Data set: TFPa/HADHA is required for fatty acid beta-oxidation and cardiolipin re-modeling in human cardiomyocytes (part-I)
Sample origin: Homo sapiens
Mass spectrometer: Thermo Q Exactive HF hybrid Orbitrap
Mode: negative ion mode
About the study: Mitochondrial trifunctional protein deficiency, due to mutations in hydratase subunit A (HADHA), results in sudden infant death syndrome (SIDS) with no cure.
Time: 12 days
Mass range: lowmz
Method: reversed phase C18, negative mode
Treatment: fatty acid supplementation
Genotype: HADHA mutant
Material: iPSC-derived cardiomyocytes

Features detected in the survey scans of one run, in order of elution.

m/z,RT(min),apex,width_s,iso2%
186.0389,11.07,1.4e5,3,-
366.9935,11.07,1.3e5,5,-
212.9265,11.07,2.1e5,12,-
157.9698,11.07,2.0e5,3,-
248.9603,11.07,1.8e5,6,-
947.7850,11.07,1.7e5,5,69
185.0813,11.07,1.6e5,6,-
276.9917,11.08,8.4e5,6,-
262.9762,11.08,7.3e5,6,-
141.0521,11.08,7.0e5,2,-
291.0075,11.08,5.8e5,3,-
143.9903,11.08,4.3e5,3,-
194.9880,11.08,3.7e5,102,-
921.7702,11.08,3.6e5,5,43
118.0398,11.08,3.6e5,58,-
365.2673,11.08,3.0e5,4,-
109.0395,11.08,2.9e5,52,-
351.2519,11.08,2.6e5,4,-
379.1976,11.08,2.6e5,3,-
337.2362,11.08,2.5e5,4,-
144.0267,11.08,2.4e5,3,-
256.9592,11.08,2.1e5,6,-
341.1279,11.08,1.8e5,5,-
273.9788,11.08,1.8e5,6,-
273.1346,11.08,1.7e5,4,-
407.2832,11.08,1.6e5,3,-
931.7987,11.08,1.5e5,3,-
375.2024,11.08,1.5e5,6,-
373.1868,11.08,1.5e5,2,-
407.1918,11.08,1.5e5,4,-
215.8993,11.08,1.4e5,8,-
363.2026,11.08,1.4e5,4,-
395.1922,11.08,1.4e5,7,-
391.4305,11.08,1.4e5,9,-
465.2341,11.08,1.4e5,3,-
300.1268,11.08,1.3e5,6,-
340.2106,11.08,1.3e5,3,-
159.0657,11.09,2.7e5,9,-
323.2205,11.09,2.6e5,5,-
330.9637,11.09,2.4e5,6,-
391.1976,11.09,2.0e5,6,-
143.0200,11.09,1.9e5,8,-
333.1555,11.09,1.8e5,12,-
172.9571,11.09,1.6e5,2,-
252.9472,11.09,1.4e5,2,-
469.2656,11.09,1.4e5,5,-
133.0508,11.09,1.3e5,3,-
212.1302,11.10,8.5e5,28,-
352.2130,11.10,1.4e5,3,-
212.0152,11.11,6.2e5,7,-
231.0525,11.11,1.4e5,5,-
212.0967,11.11,1.4e5,6,-
120.0555,11.11,3.4e5,37,-
241.1079,11.13,1.7e5,12,-
118.0034,11.13,1.4e5,4,-
199.1698,11.14,1.9e5,13,-
212.0933,11.16,2.4e5,16,-
115.9195,11.17,9.7e5,6,-
305.0231,11.17,1.3e5,4,-
116.9273,11.18,6.1e5,7,-
150.0009,11.19,2.7e5,51,-
114.9350,11.19,2.1e5,2,-
157.9697,11.19,1.8e5,9,-
778.5961,11.19,1.6e5,2,-
508.3762,11.19,1.5e5,4,-
1001.8112,11.20,1.5e5,2,-
215.8981,11.21,1.4e5,10,-
212.1333,11.21,7.1e5,7,-
157.0508,11.21,1.8e5,7,-
212.0180,11.23,8.1e5,19,-
140.9851,11.23,1.5e5,12,-
391.1479,11.23,1.4e5,12,-
114.9350,11.24,1.9e5,3,-
311.2956,11.24,1.6e5,10,-
144.0267,11.24,2.3e5,8,-
122.0348,11.24,1.8e5,5,-
303.2329,11.24,1.8e5,3,-
148.0505,11.24,1.6e5,7,-
141.0521,11.25,4.2e5,17,-
345.1376,11.29,1.5e5,6,-
212.0554,11.30,2.3e5,7,-
116.9196,11.31,2.2e5,8,-
212.0150,11.33,5.7e5,9,-
198.0587,11.33,2.1e5,12,-
368.2474,11.34,5.5e5,17,-
481.3310,11.34,2.4e5,5,-
370.2440,11.34,1.9e5,14,-
919.7119,11.34,1.7e5,6,-
220.0197,11.35,1.9e5,9,-
216.9336,11.35,1.3e5,6,-
212.0864,11.35,9.6e5,104,-
212.0556,11.35,2.3e5,13,-
114.9350,11.35,2.1e5,9,-
212.1306,11.36,7.9e5,14,-
369.2409,11.38,9.4e5,13,-
101.9325,11.38,9.1e5,23,-
116.9273,11.38,8.3e5,19,-
394.2631,11.38,6.0e5,11,-
156.9800,11.38,5.2e5,23,-
102.9307,11.38,2.7e5,12,-
116.9196,11.38,2.3e5,11,-
493.3598,11.38,2.2e5,4,-
118.9683,11.38,2.1e5,12,-
469.2655,11.38,1.9e5,2,-
329.1912,11.38,1.7e5,3,-
192.9578,11.38,1.6e5,7,-
256.0829,11.38,1.6e5,5,-
706.5563,11.38,1.5e5,2,-
620.4649,11.38,1.4e5,13,-
920.7141,11.38,1.4e5,7,-
211.2273,11.38,2.0e5,5,-
705.5535,11.38,2.0e5,3,-
212.9263,11.38,1.8e5,3,-
473.2822,11.38,1.7e5,11,-
326.1874,11.38,1.4e5,3,-
605.4468,11.38,1.3e5,2,-
297.1530,11.38,1.3e5,2,-
403.3067,11.39,1.7e5,6,-
178.9421,11.39,1.5e5,4,-
243.9530,11.41,5.9e5,11,-
209.0040,11.41,4.7e5,76,-
212.0479,11.41,1.3e5,4,-
215.8991,11.41,1.7e5,8,-
114.9350,11.44,2.0e5,4,-
405.3040,11.45,3.0e5,73,-
933.7272,11.45,2.8e5,9,41
777.5936,11.45,2.0e5,4,-
253.2171,11.45,1.8e5,5,-
508.3760,11.45,1.6e5,8,-
347.1710,11.45,1.5e5,4,-
577.4149,11.45,3.6e5,6,10
359.1534,11.45,3.5e5,9,-
465.3259,11.45,3.3e5,8,-
819.6404,11.45,3.2e5,5,-
891.6802,11.45,2.4e5,3,-
294.1794,11.45,2.3e5,2,-
144.0267,11.45,2.0e5,10,-
337.2362,11.45,1.8e5,4,-
379.1976,11.45,1.7e5,3,-
311.2957,11.45,1.7e5,3,-
208.3512,11.45,1.6e5,6,-
533.4066,11.45,1.6e5,4,-
300.1272,11.45,1.5e5,3,-
445.3539,11.45,1.5e5,4,-
148.0506,11.45,1.5e5,3,-
267.2329,11.45,1.4e5,3,-
389.2912,11.46,1.7e5,5,-
157.9697,11.46,1.6e5,7,-
1001.8080,11.46,1.6e5,7,-
135.0347,11.47,1.8e5,20,-
211.2295,11.48,1.6e5,4,-
114.9350,11.50,2.2e5,11,-
141.0223,11.50,1.3e5,27,-
212.0156,11.51,6.7e5,4,-
223.0198,11.51,4.3e5,86,-
160.9729,11.51,2.8e5,5,-
185.9105,11.52,1.3e5,3,-
143.0200,11.52,2.0e5,11,-
212.1293,11.53,7.7e5,4,-
119.9458,11.53,7.5e5,18,-
321.1554,11.53,1.6e5,10,-
141.0003,11.54,5.3e5,92,-
212.0221,11.54,3.3e5,3,-
132.0192,11.54,3.1e5,31,-
102.9556,11.54,3.1e5,43,-
391.4264,11.54,1.5e5,6,-
212.1333,11.55,6.4e5,4,-
316.9844,11.55,1.7e5,7,-
256.9592,11.55,1.7e5,8,-
215.0918,11.55,1.4e5,6,-
115.0389,11.55,1.4e5,2,-
393.2848,11.55,9.5e5,74,-
156.9898,11.55,2.2e5,17,-
437.2394,11.55,1.5e5,3,-
395.1923,11.55,1.5e5,8,-
453.2345,11.55,1.4e5,8,-
299.1500,11.55,1.3e5,6,-
344.9791,11.56,4.8e5,8,-
379.2692,11.56,4.4e5,47,-
255.0726,11.56,3.8e5,7,-
358.9949,11.56,3.7e5,14,-
226.0902,11.56,2.8e5,17,-
351.2518,11.56,2.7e5,7,-
363.2576,11.56,2.5e5,10,-
323.2204,11.56,2.3e5,5,-
274.1814,11.56,1.7e5,5,-
363.2026,11.56,1.6e5,6,-
407.1919,11.56,1.6e5,8,-
157.0508,11.56,1.5e5,8,-
391.1475,11.56,1.4e5,8,-
212.0652,11.57,7.5e5,11,-
155.0007,11.57,3.1e5,36,-
212.9257,11.57,1.9e5,9,-
361.1873,11.57,1.6e5,4,-
302.9688,11.57,1.5e5,10,-
345.1557,11.57,1.4e5,6,-
289.1294,11.57,1.3e5,2,-
305.1605,11.58,2.3e5,6,-
269.0883,11.59,1.0e6,7,-
141.0521,11.59,6.0e5,9,-
113.0595,11.59,3.6e5,6,-
333.1555,11.59,3.2e5,7,-
379.1977,11.59,2.9e5,8,-
330.9637,11.59,2.8e5,8,-
299.0062,11.59,2.5e5,78,-
140.9853,11.59,2.4e5,5,-
391.1976,11.59,2.2e5,8,-
209.0666,11.59,1.8e5,6,-
172.9571,11.59,1.7e5,6,-
273.1346,11.59,1.7e5,6,-
352.2130,11.59,1.5e5,6,-
187.0968,11.59,1.4e5,9,-
373.1868,11.59,1.4e5,5,-
217.1076,11.59,1.3e5,3,-
166.0321,11.59,7.2e5,6,-
316.1040,11.59,6.9e5,10,-
383.1746,11.59,2.9e5,16,-
337.3114,11.59,2.5e5,7,-
241.1078,11.59,2.4e5,8,-
341.1277,11.59,2.1e5,11,-
185.0813,11.59,1.9e5,9,-
426.9823,11.59,1.7e5,6,-
258.0800,11.59,1.6e5,3,-
373.0104,11.59,1.5e5,5,-
172.9933,11.59,1.5e5,9,-
157.0108,11.59,1.4e5,4,-
291.0439,11.60,1.9e5,9,-
121.0395,11.60,1.6e5,4,-
412.9668,11.60,1.3e5,3,-
277.0281,11.61,2.2e5,11,-
243.1236,11.61,1.6e5,6,-
256.0830,11.62,1.6e5,10,-
240.1057,11.62,1.5e5,8,-
248.9603,11.63,1.7e5,8,-
215.8998,11.64,1.4e5,6,-
820.6436,11.65,2.0e5,4,-
141.0223,11.65,1.5e5,9,-
380.2731,11.65,1.4e5,4,-
285.2706,11.65,1.4e5,3,-
435.2239,11.65,1.3e5,5,-
212.0152,11.65,5.7e5,5,-
144.0267,11.65,1.4e5,7,-
199.1699,11.66,1.6e5,18,-
120.0555,11.68,2.7e5,19,-
212.0556,11.68,2.3e5,19,-
134.0460,11.69,2.6e5,9,-
116.9712,11.69,5.9e5,69,-
114.9350,11.69,2.1e5,6,-
211.2301,11.70,1.3e5,3,-
192.9578,11.72,1.8e5,6,-
185.9104,11.73,1.7e5,3,-
334.9506,11.73,1.4e5,5,-
493.3581,11.74,1.9e5,7,-
212.0187,11.75,8.2e5,39,-
212.0209,11.76,5.1e5,7,-
305.0227,11.76,2.3e5,3,-
303.2330,11.76,1.8e5,8,-
212.0932,11.76,1.8e5,26,-
114.9350,11.76,1.5e5,2,-
212.1326,11.77,7.8e5,5,-
212.9268,11.78,2.0e5,8,-
620.4647,11.79,1.5e5,7,-
211.2275,11.79,1.8e5,4,-
469.2659,11.79,1.5e5,9,-
706.5570,11.79,1.5e5,2,-
118.9683,11.81,2.0e5,14,-
212.0153,11.82,5.2e5,4,-
101.9325,11.82,1.0e6,13,-
492.3623,11.82,8.6e5,27,-
777.5930,11.82,2.1e5,7,-
116.9273,11.83,7.6e5,7,-
119.9458,11.83,6.6e5,14,-
192.9579,11.83,1.5e5,4,-
212.1007,11.83,1.3e5,4,-
157.9697,11.83,1.3e5,8,-
146.0237,11.85,1.3e5,3,-
139.0059,11.86,1.1e6,16,-
212.1339,11.86,6.1e5,6,-
134.0460,11.86,3.4e5,10,-
481.3308,11.86,2.4e5,8,-
705.5536,11.86,2.3e5,6,-
533.4069,11.86,1.4e5,3,-
101.9325,11.87,9.2e5,4,-
215.8963,11.87,1.5e5,16,-
101.9325,11.92,1.1e6,4,-
212.0590,11.92,3.6e5,3,-
819.6405,11.92,4.3e5,15,28
1001.8076,11.92,1.9e5,21,-
778.5959,11.92,1.6e5,7,-
212.0967,11.93,1.7e5,4,-
212.0900,11.95,3.9e5,65,-
933.7275,11.95,2.1e5,11,-
351.2519,11.95,1.5e5,6,-
208.3504,11.96,1.5e5,12,-
121.9428,11.96,2.8e5,21,-
240.9784,11.96,1.6e5,5,-
941.7863,11.96,1.5e5,7,-
158.9382,11.97,2.3e5,4,-
1013.8265,11.97,1.3e5,11,-
891.6799,11.98,2.1e5,12,-
212.0556,11.99,2.1e5,9,-
605.4471,11.99,1.3e5,4,-
394.2631,12.00,7.1e5,35,-
619.4621,12.00,3.3e5,23,-
216.9335,12.00,2.2e5,7,-
391.3183,12.00,1.7e5,3,-
805.6242,12.00,1.5e5,2,-
185.9105,12.00,1.5e5,4,-
220.0197,12.01,2.2e5,27,-
208.3529,12.01,1.4e5,3,-
403.3067,12.02,2.0e5,11,-
212.0153,12.03,5.7e5,3,-
125.0420,12.03,1.5e5,6,-
215.8997,12.03,1.4e5,14,-
128.0341,12.03,1.4e5,5,-
212.1319,12.03,8.1e5,30,-
212.0862,12.04,7.7e5,47,-
615.5401,12.04,1.5e5,3,-
365.2673,12.06,2.6e5,46,-
1073.8459,12.08,2.4e5,13,-
1074.8498,12.10,2.1e5,11,-
913.9705,12.11,1.5e5,3,-
1117.8970,12.13,2.1e5,12,-
1056.8758,12.13,1.8e5,13,-
240.9783,12.13,1.3e5,3,-
291.0073,12.13,1.3e5,3,-
927.9864,12.13,1.4e5,4,-
212.0652,12.16,8.1e5,59,-
116.9273,12.16,1.0e6,19,-
119.9458,12.16,7.7e5,31,-
1115.8938,12.16,5.2e5,12,-
1055.8726,12.16,2.2e5,13,-
1057.8753,12.16,1.7e5,2,-
113.0596,12.17,3.9e5,28,-
956.0168,12.17,1.5e5,4,-
303.2329,12.20,1.7e5,3,-
212.0553,12.21,2.4e5,5,-
130.9910,12.21,2.2e5,14,-
970.0325,12.21,1.6e5,3,-
212.1345,12.21,4.9e5,13,-
285.2708,12.23,2.0e5,30,-
303.1450,12.23,1.9e5,7,-
212.0556,12.23,1.8e5,7,-
241.2170,12.24,4.9e5,50,-
337.2362,12.24,2.2e5,23,-
345.1555,12.24,1.9e5,6,-
998.0633,12.24,1.5e5,4,-
447.2234,12.24,1.3e5,7,-
437.2393,12.24,1.3e5,12,-
212.0162,12.24,6.5e5,6,-
1012.0801,12.24,1.8e5,5,-
225.1128,12.24,1.3e5,6,-
335.0512,12.24,1.3e5,2,-
171.1017,12.27,3.0e5,44,-
116.9273,12.28,1.0e6,5,-
212.0194,12.28,6.2e5,4,-
134.8935,12.28,3.7e5,6,-
213.1854,12.28,1.9e5,7,-
136.8906,12.28,1.4e5,3,-
311.2956,12.28,3.1e5,35,-
331.1397,12.28,1.7e5,6,-
274.1814,12.28,1.7e5,20,-
453.2344,12.28,1.6e5,5,-
339.3267,12.29,2.1e5,7,-
253.2171,12.29,1.7e5,18,-
1040.1105,12.29,1.6e5,3,-
395.2653,12.29,1.5e5,6,-
1054.1257,12.29,1.4e5,4,-
331.1763,12.30,1.5e5,23,-
135.0347,12.31,1.4e5,8,-
211.2263,12.31,1.5e5,6,-
269.2486,12.32,5.3e5,47,-
389.2911,12.32,2.0e5,26,-
389.1819,12.32,1.4e5,8,-
115.0388,12.32,1.4e5,5,-
449.2395,12.33,1.4e5,13,-
212.0590,12.34,3.5e5,18,-
113.9969,12.34,1.5e5,2,-
212.1351,12.34,2.5e5,5,-
212.0172,12.35,6.5e5,5,-
269.2123,12.36,3.3e5,30,-
373.1868,12.36,1.8e5,5,-
363.2026,12.36,1.8e5,15,-
1125.2075,12.36,1.5e5,3,-
277.1294,12.36,1.4e5,5,-
229.1078,12.36,1.3e5,3,-
381.3736,12.36,1.3e5,6,-
465.2343,12.36,1.3e5,5,-
325.1842,12.37,9.3e5,46,-
134.0460,12.37,8.3e5,25,-
223.9843,12.37,4.2e5,22,-
113.0596,12.37,3.9e5,18,-
317.1605,12.37,3.4e5,42,-
473.2828,12.37,2.8e5,30,-
115.0752,12.37,2.5e5,35,-
129.0545,12.37,2.5e5,32,-
243.1236,12.37,2.1e5,29,-
347.1711,12.37,2.0e5,30,-
421.2079,12.37,1.4e5,17,-
473.2178,12.37,1.4e5,12,-
